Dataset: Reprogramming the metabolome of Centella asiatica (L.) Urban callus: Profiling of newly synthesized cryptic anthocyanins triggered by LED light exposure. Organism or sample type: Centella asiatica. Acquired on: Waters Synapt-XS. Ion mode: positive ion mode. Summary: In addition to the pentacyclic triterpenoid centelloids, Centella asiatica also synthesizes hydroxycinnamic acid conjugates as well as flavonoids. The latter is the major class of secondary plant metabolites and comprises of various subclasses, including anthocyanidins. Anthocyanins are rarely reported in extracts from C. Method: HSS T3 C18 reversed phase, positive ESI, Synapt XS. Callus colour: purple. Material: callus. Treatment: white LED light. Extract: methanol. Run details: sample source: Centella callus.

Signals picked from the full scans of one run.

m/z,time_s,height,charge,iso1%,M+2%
109.036,150,2.4e2,-,-,-
500.172,150,2.4e2,-,-,-
266.108,150,7.2e2,-,-,-
507.175,150,4.5e2,-,-,-
235.080,150,3.3e2,-,-,-
359.115,150,2.7e2,-,-,-
193.066,150,2.5e2,-,-,-
304.185,150,2.2e2,-,-,-
341.187,150,2.2e2,-,-,-
927.300,150,6.0e2,1,47,-
908.321,150,3.4e2,-,-,-
489.152,150,3.1e2,1,39,-
312.208,150,2.6e2,-,-,-
280.119,150,2.2e2,-,-,-
214.059,151,4.2e2,-,-,-
398.172,151,3.1e2,1,27,-
475.211,151,3.0e2,-,-,-
755.289,151,2.3e2,-,-,-
268.151,151,6.5e2,-,-,-
315.095,151,5.3e2,-,-,-
482.147,151,3.4e2,-,-,-
475.201,151,2.8e2,-,-,-
908.337,151,2.5e2,1,51,-
297.081,151,2.5e2,-,-,-
334.090,151,4.8e2,-,-,-
145.060,151,3.8e2,-,-,-
316.109,151,2.6e2,-,-,-
251.081,151,2.9e2,-,-,-
392.210,152,3.2e2,1,30,-
927.265,152,6.4e2,-,-,-
928.292,152,3.8e2,-,-,-
291.110,152,3.1e2,-,-,-
937.252,152,2.9e2,1,51,-
606.268,152,5.4e2,-,-,-
538.202,152,2.8e2,-,-,-
908.352,152,2.3e2,-,-,-
393.107,152,2.3e2,-,-,-
435.139,152,3.4e2,-,-,-
233.073,153,4.0e2,-,-,-
304.172,153,3.3e2,-,-,-
314.094,153,3.1e2,2,37,-
475.200,153,2.4e2,-,-,-
612.238,153,2.7e2,-,-,-
527.185,153,2.2e2,-,-,-
453.183,153,2.9e2,-,-,-
453.163,153,2.6e2,-,-,-
235.078,153,2.3e2,-,-,-
470.145,153,5.3e2,1,40,-
312.216,153,2.8e2,-,-,-
461.656,153,2.8e2,-,-,-
559.181,153,2.4e2,-,-,-
907.304,154,7.0e2,-,-,-
608.707,154,4.8e2,-,-,-
642.158,154,4.5e2,1,59,-
928.255,154,2.2e2,-,-,-
442.163,154,2.1e2,-,-,-
453.171,154,4.3e2,2,51,-
197.107,154,4.0e2,-,-,-
612.229,154,3.4e2,-,-,-
936.256,154,6.1e2,1,38,-
229.121,154,3.1e2,-,-,-
559.202,154,2.9e2,-,-,-
233.070,154,2.8e2,-,-,-
314.101,154,4.9e2,-,-,-
927.254,154,4.8e2,-,-,-
426.222,154,2.3e2,-,-,-
384.183,155,3.4e2,-,-,-
208.068,155,2.7e2,-,-,-
509.239,155,2.3e2,-,-,-
319.114,155,5.5e2,-,-,-
335.082,155,5.2e2,-,-,-
316.106,155,2.7e2,-,-,-
453.159,155,2.7e2,-,-,-
627.192,155,2.3e2,-,-,-
755.277,155,2.4e2,-,-,-
251.083,155,2.2e2,-,-,-
334.089,156,7.0e2,-,-,-
435.147,156,4.1e2,-,-,-
471.142,156,2.7e2,-,-,-
389.071,156,2.6e2,-,-,-
340.098,156,2.4e2,-,-,-
242.206,156,5.9e2,-,-,-
927.318,156,5.5e2,-,-,-
389.066,156,2.7e2,-,-,-
908.332,156,2.9e2,-,-,-
600.221,156,2.6e2,-,-,-
453.170,157,3.6e2,-,-,-
560.218,157,3.5e2,-,-,-
209.109,157,3.4e2,-,-,-
315.163,157,2.7e2,-,-,-
208.071,157,2.4e2,-,-,-
643.163,157,2.3e2,-,-,-
908.346,157,2.8e2,-,-,-
444.128,157,4.0e2,-,-,-
481.154,157,5.4e2,-,-,-
545.211,157,3.0e2,-,-,-
214.057,157,2.6e2,-,-,-
453.228,158,6.9e2,1,41,-
314.101,158,5.0e2,2,24,-
937.282,158,3.9e2,-,-,-
